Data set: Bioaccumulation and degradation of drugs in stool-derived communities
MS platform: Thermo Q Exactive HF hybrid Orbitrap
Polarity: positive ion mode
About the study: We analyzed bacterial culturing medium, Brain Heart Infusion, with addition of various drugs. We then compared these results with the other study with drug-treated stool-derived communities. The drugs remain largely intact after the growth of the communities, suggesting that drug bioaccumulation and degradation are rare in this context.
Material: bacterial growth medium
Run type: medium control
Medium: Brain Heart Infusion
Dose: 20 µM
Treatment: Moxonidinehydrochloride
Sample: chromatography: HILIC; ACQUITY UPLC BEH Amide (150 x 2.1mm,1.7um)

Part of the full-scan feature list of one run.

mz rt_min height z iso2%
251.1753 1.18 7.7e5 - -
248.1130 1.18 6.7e5 - -
246.0772 1.18 4.8e5 - -
456.1912 1.18 3.2e5 - -
242.1465 1.18 4.2e6 - -
267.0774 1.18 3.7e6 - -
244.1444 1.18 1.4e6 - -
312.0276 1.18 1.2e6 - -
307.0488 1.18 1.1e6 - -
250.1165 1.18 9.4e5 - -
242.0493 1.18 9.2e5 - -
61.2707 1.18 5.0e5 - -
215.1177 1.19 1.7e6 - -
260.1059 1.19 1.7e6 - -
313.1437 1.19 1.6e6 - -
425.1811 1.19 1.1e6 - -
283.0512 1.19 1.0e6 - -
213.0872 1.19 9.5e5 - -
233.1132 1.19 8.6e5 - -
338.3414 1.19 5.9e5 - -
244.0658 1.20 3.2e6 - -
244.0584 1.20 1.4e6 - -
290.1529 1.20 1.3e6 - -
156.1132 1.20 1.3e6 - -
199.0383 1.20 6.6e5 - -
89.0601 1.20 6.5e5 - -
117.0661 1.20 6.2e5 - -
223.9884 1.20 5.5e5 - -
150.0584 1.20 3.8e5 - -
258.1339 1.20 8.0e5 - -
61.2733 1.20 6.1e5 - -
303.1483 1.20 5.5e5 - -
210.1234 1.20 3.4e5 - -
298.1162 1.21 4.5e6 - -
244.1504 1.21 1.4e6 - -
202.1227 1.21 7.5e5 - -
227.0572 1.22 1.3e6 - -
278.1404 1.22 7.1e5 - -
275.1598 1.22 6.6e5 - -
177.1388 1.22 6.0e5 - -
